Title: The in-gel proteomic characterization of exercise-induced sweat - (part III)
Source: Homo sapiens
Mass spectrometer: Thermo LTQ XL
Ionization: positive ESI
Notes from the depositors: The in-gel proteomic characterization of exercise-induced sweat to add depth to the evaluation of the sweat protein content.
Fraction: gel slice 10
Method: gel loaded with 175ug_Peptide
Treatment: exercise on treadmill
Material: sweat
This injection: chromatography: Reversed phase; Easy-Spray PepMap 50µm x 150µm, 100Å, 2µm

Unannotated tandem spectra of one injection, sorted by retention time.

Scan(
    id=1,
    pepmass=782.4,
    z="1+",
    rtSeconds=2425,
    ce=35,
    data=[(667.4, 999), (669.3, 468), (765.5, 332), (465.3, 246), (764.4, 238), (623.3, 99), (554.4, 96), (552.2, 85), (651.3, 68), (340.3, 52), (763.4, 49), (455.2, 42), (747.3, 36), (393.2, 36), (570.3, 32), (524.3, 28), (568.3, 27), (746.3, 23)]
)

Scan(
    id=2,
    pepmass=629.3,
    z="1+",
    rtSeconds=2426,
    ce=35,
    data=[(611.2, 999), (496.2, 157), (610.6, 130), (601.2, 128), (443.2, 107), (514.2, 100), (512.1, 95), (383.1, 91), (593.2, 90), (516.3, 69), (401.1, 69), (302.2, 58), (583.2, 58), (417.1, 58), (535.0, 50), (328.1, 48), (584.2, 46), (494.2, 44), (524.3, 44), (498.2, 41), (415.2, 39), (594.2, 39), (399.1, 36), (584.9, 36), (609.0, 31), (373.2, 30), (565.3, 29), (530.4, 27)]
)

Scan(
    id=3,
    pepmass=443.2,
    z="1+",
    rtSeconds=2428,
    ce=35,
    data=[(215.1, 999), (187.0, 781), (425.1, 533), (328.1, 280), (356.1, 197), (424.4, 174), (310.2, 157), (330.1, 86), (415.1, 80), (283.1, 76), (217.0, 70), (344.1, 69), (399.1, 64), (426.2, 59), (397.1, 58), (371.2, 57), (169.0, 49), (422.9, 45), (400.1, 42), (442.9, 41), (349.0, 38), (398.5, 35), (338.2, 35), (406.9, 34), (142.2, 30), (229.1, 29), (401.9, 27), (203.1, 26)]
)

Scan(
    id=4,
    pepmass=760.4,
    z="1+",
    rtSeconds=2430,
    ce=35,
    data=[(629.2, 999), (611.3, 670), (742.3, 124), (496.0, 61), (530.3, 58), (383.1, 44), (741.6, 38), (601.3, 34), (512.2, 32), (546.3, 30), (593.2, 29), (583.3, 28), (443.2, 28), (594.2, 27)]
)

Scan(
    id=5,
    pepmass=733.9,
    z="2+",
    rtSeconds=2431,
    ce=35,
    data=[(668.4, 999), (659.4, 558), (654.5, 254), (618.8, 227), (575.4, 172), (579.3, 165), (1034.6, 146), (609.9, 134), (645.6, 131), (921.5, 125), (716.0, 116), (650.6, 112), (620.6, 93), (1149.6, 90), (973.5, 78), (536.7, 77), (715.0, 71), (612.0, 66), (822.5, 59), (707.3, 58), (487.1, 54), (480.2, 52), (1072.4, 49), (1102.5, 47), (611.1, 47), (757.3, 45), (987.5, 42), (602.2, 40)]
)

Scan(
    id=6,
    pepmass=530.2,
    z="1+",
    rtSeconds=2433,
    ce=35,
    data=[(316.1, 999), (512.3, 970), (203.1, 370), (511.6, 360), (328.2, 325), (214.9, 303), (513.2, 264), (187.1, 235), (417.1, 210), (502.3, 181), (283.2, 159), (484.2, 136), (413.2, 89), (495.2, 84), (310.2, 82), (494.2, 81), (327.5, 77), (487.0, 73), (425.1, 71), (397.0, 67), (486.1, 62), (302.1, 62), (415.2, 59), (229.0, 57), (485.2, 57), (483.6, 54), (318.1, 53), (443.2, 52)]
)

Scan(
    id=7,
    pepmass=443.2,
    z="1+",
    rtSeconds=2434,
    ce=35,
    data=[(214.9, 999), (187.1, 725), (425.0, 659), (327.9, 291), (310.2, 185), (356.1, 172), (399.0, 116), (415.2, 104), (424.1, 92), (330.0, 81), (216.9, 72), (344.1, 67), (397.1, 62), (426.1, 61), (371.2, 56), (169.1, 52), (283.2, 51), (442.8, 49), (407.0, 46), (338.3, 43), (229.2, 39), (398.1, 36), (142.0, 35), (282.6, 33), (349.0, 32), (422.7, 31), (400.0, 28), (321.2, 24)]
)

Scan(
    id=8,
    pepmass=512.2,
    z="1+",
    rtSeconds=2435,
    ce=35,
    data=[(494.1, 999), (397.1, 719), (399.0, 541), (495.0, 517), (493.3, 457), (267.1, 402), (298.0, 377), (328.1, 366), (284.2, 361), (484.3, 277), (214.9, 252), (425.1, 230), (283.4, 218), (466.1, 216), (467.2, 166), (483.3, 135), (187.1, 121), (417.8, 121), (476.0, 119), (379.1, 115), (469.0, 106), (395.0, 105), (491.9, 102), (468.1, 102), (239.2, 92), (310.3, 88), (503.3, 88), (418.9, 82)]
)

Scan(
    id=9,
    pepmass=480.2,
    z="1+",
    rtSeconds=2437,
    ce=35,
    data=[(253.0, 999), (462.2, 793), (352.2, 753), (452.3, 402), (381.1, 264), (365.2, 200), (334.2, 173), (435.2, 148), (463.1, 144), (461.3, 139), (235.0, 109), (434.3, 100), (237.2, 91), (408.2, 81), (445.3, 76), (337.3, 73), (443.9, 63), (363.3, 54), (437.2, 53), (336.2, 51), (391.3, 45), (436.1, 45), (460.1, 41), (423.1, 40), (451.1, 33), (181.2, 31), (385.9, 30), (479.9, 30)]
)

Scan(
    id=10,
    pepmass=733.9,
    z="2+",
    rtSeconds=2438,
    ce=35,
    data=[(668.5, 999), (659.4, 538), (654.3, 246), (618.9, 220), (579.3, 167), (575.4, 148), (1034.7, 133), (716.0, 132), (645.5, 120), (609.9, 118), (921.5, 112), (620.3, 108), (1149.6, 85), (611.9, 73), (973.5, 67), (715.1, 66), (536.7, 62), (822.5, 62), (757.4, 60), (650.4, 58), (987.5, 52), (602.6, 50), (707.3, 50), (1102.5, 48), (480.3, 45), (651.0, 45), (611.2, 44), (1072.6, 44)]
)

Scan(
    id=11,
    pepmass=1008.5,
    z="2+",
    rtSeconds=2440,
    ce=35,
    data=[(951.3, 999), (836.6, 602), (1045.6, 590), (932.5, 570), (1201.8, 549), (971.5, 441), (758.5, 255), (1084.6, 244), (1314.8, 223), (845.6, 215), (991.3, 208), (837.2, 162), (1202.9, 147), (780.2, 146), (933.6, 133), (601.6, 129), (894.3, 122), (1046.6, 122), (1171.6, 109), (942.6, 104), (972.6, 103), (1240.6, 98), (1427.9, 94), (827.5, 89), (990.5, 85), (657.9, 83), (714.6, 81), (1558.9, 64)]
)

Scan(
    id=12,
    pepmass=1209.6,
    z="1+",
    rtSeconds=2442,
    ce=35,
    data=[(1191.6, 999), (1165.8, 458), (1192.6, 338), (1181.6, 180), (1174.7, 165), (1190.9, 147), (1165.0, 122), (1173.7, 95), (1148.6, 92), (1108.6, 67), (1147.6, 65), (1175.7, 59), (745.3, 45), (937.5, 43), (1096.5, 36), (701.3, 36), (1163.7, 35), (823.5, 34), (1078.4, 32), (1130.5, 27), (1156.5, 25), (710.4, 21), (1146.6, 20)]
)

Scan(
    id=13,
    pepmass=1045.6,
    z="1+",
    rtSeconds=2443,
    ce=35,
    data=[(1027.5, 999), (1015.6, 303), (1028.6, 296), (1001.5, 198), (741.6, 106), (1010.5, 100), (758.4, 99), (1009.5, 94), (997.8, 84), (983.5, 68), (827.5, 56), (845.7, 55), (521.3, 47), (359.0, 46), (503.3, 42), (985.6, 39), (634.5, 37), (931.8, 33), (965.4, 33), (652.4, 33), (566.5, 31), (828.6, 31), (489.3, 31), (698.4, 31), (792.4, 28), (984.4, 28), (1012.2, 27), (391.1, 26)]
)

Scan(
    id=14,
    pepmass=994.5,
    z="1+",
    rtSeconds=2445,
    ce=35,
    data=[(976.6, 999), (977.5, 905), (966.5, 441), (958.5, 266), (975.9, 251), (950.7, 234), (959.6, 174), (881.5, 172), (949.2, 126), (768.4, 104), (530.4, 85), (932.5, 78), (933.6, 75), (822.3, 66), (948.2, 65), (465.3, 60), (780.5, 60), (965.9, 56), (649.4, 51), (950.0, 50), (739.5, 49), (667.3, 48), (711.5, 46), (936.2, 46), (879.7, 45), (864.0, 42), (643.4, 42), (880.7, 42)]
)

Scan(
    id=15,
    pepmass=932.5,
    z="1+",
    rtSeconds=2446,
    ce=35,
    data=[(914.6, 999), (915.5, 490), (902.6, 420), (913.8, 374), (888.7, 297), (758.5, 233), (896.5, 179), (741.6, 164), (884.5, 139), (888.1, 133), (817.7, 112), (885.8, 109), (870.5, 93), (901.9, 93), (897.4, 90), (895.7, 84), (872.6, 84), (810.3, 82), (359.2, 73), (698.5, 70), (827.6, 70), (680.2, 69), (893.9, 66), (845.6, 59), (809.4, 56), (722.4, 55), (795.8, 55), (408.2, 55)]
)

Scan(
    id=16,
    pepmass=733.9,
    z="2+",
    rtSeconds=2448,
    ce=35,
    data=[(668.4, 999), (659.4, 547), (654.5, 282), (619.0, 211), (575.3, 164), (1034.5, 159), (579.3, 155), (716.1, 149), (921.4, 134), (650.6, 132), (620.3, 118), (645.6, 102), (609.9, 94), (1149.6, 91), (611.9, 76), (724.4, 74), (611.1, 71), (973.5, 69), (536.8, 68), (715.4, 64), (725.1, 63), (714.6, 61), (554.6, 58), (822.5, 57), (707.5, 55), (602.1, 54), (545.2, 51), (757.5, 49)]
)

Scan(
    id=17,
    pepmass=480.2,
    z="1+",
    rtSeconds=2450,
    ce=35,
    data=[(253.0, 999), (352.1, 812), (462.2, 708), (452.2, 439), (381.2, 237), (365.2, 233), (435.2, 186), (235.1, 165), (334.1, 165), (463.2, 132), (461.5, 123), (434.2, 101), (408.2, 91), (445.2, 91), (337.2, 87), (237.2, 85), (336.2, 55), (436.1, 51), (437.1, 41), (444.3, 41), (451.3, 38), (236.1, 38), (479.8, 37), (363.3, 34), (423.3, 31), (407.2, 30), (383.2, 29), (343.2, 28)]
)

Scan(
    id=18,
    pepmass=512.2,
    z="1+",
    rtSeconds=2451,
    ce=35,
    data=[(494.2, 999), (397.2, 493), (495.1, 376), (493.4, 366), (284.0, 319), (328.1, 303), (399.2, 293), (298.1, 236), (267.1, 226), (425.3, 222), (476.0, 185), (466.0, 158), (468.1, 145), (484.3, 145), (283.2, 134), (467.1, 130), (452.8, 126), (469.0, 118), (398.5, 115), (215.1, 105), (266.5, 102), (379.7, 71), (455.1, 65), (492.6, 62), (503.1, 61), (491.7, 60), (395.1, 59), (418.0, 58)]
)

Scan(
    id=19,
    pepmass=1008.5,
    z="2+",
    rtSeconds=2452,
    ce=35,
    data=[(836.9, 999), (951.4, 923), (932.5, 549), (1045.6, 423), (1201.8, 389), (991.4, 362), (971.6, 347), (758.5, 261), (1084.6, 211), (845.5, 208), (1202.8, 203), (972.6, 194), (1046.7, 193), (1314.8, 179), (933.6, 148), (952.3, 144), (942.5, 130), (990.6, 116), (658.2, 109), (601.6, 103), (779.9, 100), (894.0, 92), (1171.7, 91), (1085.7, 90), (780.7, 85), (846.6, 84), (1315.8, 79), (986.7, 77)]
)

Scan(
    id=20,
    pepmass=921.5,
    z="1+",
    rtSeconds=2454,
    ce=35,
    data=[(903.5, 999), (793.4, 524), (804.6, 524), (579.5, 470), (893.6, 358), (694.5, 343), (902.7, 270), (822.4, 241), (806.8, 205), (480.2, 184), (669.5, 157), (707.5, 123), (884.9, 115), (570.5, 115), (676.4, 114), (678.4, 112), (876.7, 110), (885.9, 102), (765.4, 97), (784.8, 91), (578.9, 89), (786.6, 81), (551.2, 80), (904.5, 79), (561.3, 78), (352.1, 74), (806.0, 71), (462.5, 68)]
)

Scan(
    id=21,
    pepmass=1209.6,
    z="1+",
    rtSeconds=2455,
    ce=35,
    data=[(1191.6, 999), (1165.7, 467), (1192.7, 395), (1190.8, 170), (1181.7, 165), (1164.9, 163), (1174.8, 104), (745.3, 76), (1173.9, 74), (1148.6, 68), (1172.9, 67), (1147.7, 65), (1163.6, 64), (1108.6, 63), (937.4, 54), (1091.2, 44), (823.3, 43), (1078.6, 39), (1156.6, 34), (1096.6, 34), (1095.5, 31), (465.3, 30), (1188.1, 28), (1177.9, 27), (977.5, 25), (1190.2, 24), (1080.6, 24), (1176.8, 23)]
)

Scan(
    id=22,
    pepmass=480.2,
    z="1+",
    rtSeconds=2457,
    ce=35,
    data=[(253.0, 999), (462.2, 715), (352.1, 657), (452.2, 426), (365.2, 241), (381.2, 164), (435.2, 155), (334.3, 150), (235.1, 143), (463.2, 116), (434.3, 112), (461.3, 100), (237.2, 81), (337.4, 76), (408.2, 68), (436.1, 60), (445.2, 56), (444.1, 54), (437.0, 54), (386.0, 39), (380.5, 34), (407.4, 33), (423.2, 33), (459.9, 32), (236.1, 32), (336.3, 31), (363.2, 30), (438.8, 30)]
)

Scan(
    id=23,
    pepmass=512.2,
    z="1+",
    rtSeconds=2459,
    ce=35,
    data=[(494.1, 999), (397.1, 514), (495.1, 486), (493.4, 299), (298.1, 286), (399.2, 284), (328.0, 263), (267.0, 231), (484.2, 200), (284.2, 197), (283.5, 197), (475.9, 190), (466.4, 153), (425.2, 138), (398.3, 132), (417.8, 126), (468.0, 126), (440.2, 104), (467.2, 104), (492.0, 101), (215.0, 88), (468.7, 87), (379.1, 82), (511.9, 82), (380.1, 78), (418.8, 75), (452.7, 72), (368.9, 69)]
)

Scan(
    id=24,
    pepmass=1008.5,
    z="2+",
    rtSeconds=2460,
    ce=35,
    data=[(836.9, 999), (951.1, 772), (1045.6, 715), (932.5, 673), (951.7, 638), (1201.7, 569), (971.6, 553), (990.4, 498), (1084.6, 427), (758.5, 386), (845.5, 300), (991.8, 275), (933.5, 215), (1314.9, 208), (893.9, 194), (780.2, 185), (1171.6, 177), (942.6, 167), (922.6, 149), (1202.9, 149), (972.7, 145), (1046.8, 129), (1316.0, 124), (1427.9, 123), (601.6, 122), (827.4, 119), (1240.7, 112), (1222.8, 100)]
)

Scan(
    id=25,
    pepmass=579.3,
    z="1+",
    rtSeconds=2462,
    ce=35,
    data=[(561.3, 999), (551.3, 537), (480.2, 262), (462.2, 215), (534.3, 138), (253.1, 128), (485.0, 97), (559.0, 92), (533.3, 90), (560.2, 81), (543.0, 81), (451.3, 75), (465.1, 72), (443.0, 61), (352.4, 61), (442.2, 56), (535.3, 56), (334.2, 56), (464.3, 54), (351.6, 53), (434.0, 48), (486.0, 46), (459.1, 40), (519.9, 34), (343.2, 29), (457.0, 29), (508.2, 28), (490.3, 27)]
)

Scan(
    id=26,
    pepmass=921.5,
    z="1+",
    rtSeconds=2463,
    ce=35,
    data=[(903.5, 999), (804.5, 537), (793.5, 474), (902.8, 362), (579.5, 324), (694.4, 300), (893.5, 284), (707.6, 192), (806.7, 180), (904.3, 161), (822.6, 147), (885.9, 136), (480.2, 136), (884.9, 128), (792.8, 117), (876.9, 98), (669.5, 92), (678.5, 84), (570.2, 79), (551.3, 70), (784.6, 69), (578.8, 67), (892.6, 66), (786.6, 66), (765.3, 60), (561.4, 60), (859.5, 58), (798.9, 55)]
)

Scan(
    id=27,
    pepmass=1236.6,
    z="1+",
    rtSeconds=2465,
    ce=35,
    data=[(1218.6, 999), (1131.6, 437), (1009.7, 345), (1208.7, 311), (579.3, 220), (1121.7, 166), (921.5, 161), (1201.5, 159), (1008.6, 137), (1200.5, 131), (1034.5, 125), (804.4, 87), (1108.6, 78), (1022.5, 74), (1119.6, 73), (1217.5, 71), (1103.8, 70), (551.2, 69), (909.6, 63), (991.6, 62), (854.5, 60), (794.5, 60), (1156.2, 56), (1191.6, 54), (480.3, 53), (1137.3, 51), (1137.9, 46), (1219.7, 45)]
)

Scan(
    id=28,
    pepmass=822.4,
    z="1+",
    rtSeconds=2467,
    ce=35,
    data=[(804.4, 999), (579.3, 114), (707.6, 46), (786.5, 28), (480.3, 28), (694.3, 21)]
)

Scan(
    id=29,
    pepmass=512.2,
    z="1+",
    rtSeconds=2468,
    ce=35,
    data=[(494.0, 999), (495.0, 417), (397.0, 330), (284.1, 296), (493.2, 260), (298.1, 230), (399.0, 219), (484.2, 184), (328.2, 162), (425.1, 159), (468.1, 153), (467.2, 144), (267.1, 130), (418.0, 128), (491.9, 113), (476.1, 101), (398.2, 100), (512.1, 88), (215.1, 87), (470.8, 76), (453.0, 74), (466.0, 69), (502.2, 67), (469.1, 67), (187.1, 64), (413.1, 64), (419.0, 52), (395.2, 52)]
)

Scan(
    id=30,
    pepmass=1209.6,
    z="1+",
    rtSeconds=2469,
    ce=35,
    data=[(1191.7, 999), (1165.6, 527), (1192.8, 309), (1190.9, 207), (1181.5, 139), (1174.7, 98), (1108.4, 97), (1173.7, 80), (1147.7, 78), (1163.6, 51), (701.5, 50), (1078.6, 49), (1148.7, 44), (1172.7, 41), (1164.6, 40), (1072.9, 34), (971.6, 33), (739.4, 30), (965.5, 29), (727.3, 28), (1177.2, 28), (710.3, 26), (1152.0, 26), (1090.6, 25), (1046.9, 24), (1177.8, 23), (1175.6, 22), (644.4, 22)]
)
